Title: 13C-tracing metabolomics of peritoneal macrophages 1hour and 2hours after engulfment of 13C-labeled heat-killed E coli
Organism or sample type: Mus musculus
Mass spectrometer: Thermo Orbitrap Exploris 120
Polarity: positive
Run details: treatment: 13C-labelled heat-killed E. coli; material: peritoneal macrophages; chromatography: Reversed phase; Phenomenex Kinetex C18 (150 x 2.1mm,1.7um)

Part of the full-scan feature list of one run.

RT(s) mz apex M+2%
134 97.076 4.3e5 -
134 111.092 4.2e5 -
134 609.380 3.1e5 -
134 140.082 2.7e5 -
134 151.098 2.3e5 -
134 122.071 2.0e5 -
134 138.103 1.9e5 -
134 101.035 1.7e5 -
134 113.108 1.7e5 -
134 140.118 1.7e5 -
134 136.087 1.6e5 -
134 152.118 1.4e5 -
134 114.103 1.4e5 -
134 99.092 1.4e5 -
134 123.079 1.3e5 -
134 154.134 1.1e5 -
134 150.103 1.0e5 -
134 181.145 1.0e5 -
134 611.857 1.0e5 -
134 103.087 9.9e4 -
134 115.050 9.7e4 -
134 589.844 9.6e4 -
134 90.008 9.3e4 -
134 98.072 8.8e4 -
134 196.156 7.0e4 -
134 142.098 6.9e4 -
134 131.082 6.9e4 -
134 142.134 6.8e4 -
134 795.576 6.2e4 -
134 130.098 5.3e4 -
135 587.367 4.3e5 -
135 163.098 2.4e5 -
135 167.129 2.4e5 -
135 155.129 2.3e5 -
135 165.114 2.2e5 -
135 169.145 1.7e5 -
135 179.093 1.4e5 -
135 238.217 1.4e5 -
135 179.129 1.1e5 -
135 161.082 9.1e4 -
135 177.113 8.8e4 -
135 208.156 8.2e4 -
135 166.097 6.4e4 -
135 167.093 6.1e4 -
135 814.630 5.2e4 -
135 506.288 5.0e4 -
135 864.648 4.9e4 -
135 707.170 4.9e4 -
135 740.557 4.8e4 -
135 720.591 7.0e5 12
135 565.353 5.6e5 -
135 744.591 3.2e5 -
135 788.615 3.1e5 -
135 796.622 3.0e5 22
135 770.607 2.9e5 -
135 812.618 2.2e5 -
135 822.638 1.7e5 -
135 567.831 1.5e5 -
135 702.214 1.5e5 39
135 84.510 1.2e5 -
135 81.619 1.2e5 -
135 547.492 1.2e5 -
135 811.605 1.2e5 -
135 833.651 1.1e5 -
135 824.653 8.5e4 -
135 722.513 6.4e4 -
135 774.636 5.4e4 -
135 84.621 5.2e4 -
135 763.071 4.8e4 -
135 81.731 4.7e4 -
135 543.340 6.0e5 -
135 747.610 3.9e5 -
135 545.818 1.6e5 -
135 836.670 1.5e5 -
135 780.591 1.2e5 -
135 772.078 6.4e4 -
135 595.920 5.5e4 -
135 320.256 5.5e4 -
135 845.623 4.6e4 -
136 251.128 5.7e5 -
136 521.327 4.8e5 -
136 399.358 3.5e5 -
136 272.222 3.3e5 -
136 421.340 3.2e5 -
136 385.201 1.5e5 -
136 839.636 1.3e5 -
136 280.264 8.6e4 -
136 769.559 7.5e4 -
136 112.520 7.3e4 -
136 402.228 6.1e4 -
136 618.364 5.7e4 -
136 414.358 5.1e4 -
136 407.183 7.6e5 -
136 499.314 2.8e5 -
136 546.488 2.7e5 -
136 333.146 1.6e5 -
136 430.259 1.5e5 -
136 523.805 1.4e5 -
136 311.164 1.2e5 -
136 319.224 9.8e4 -
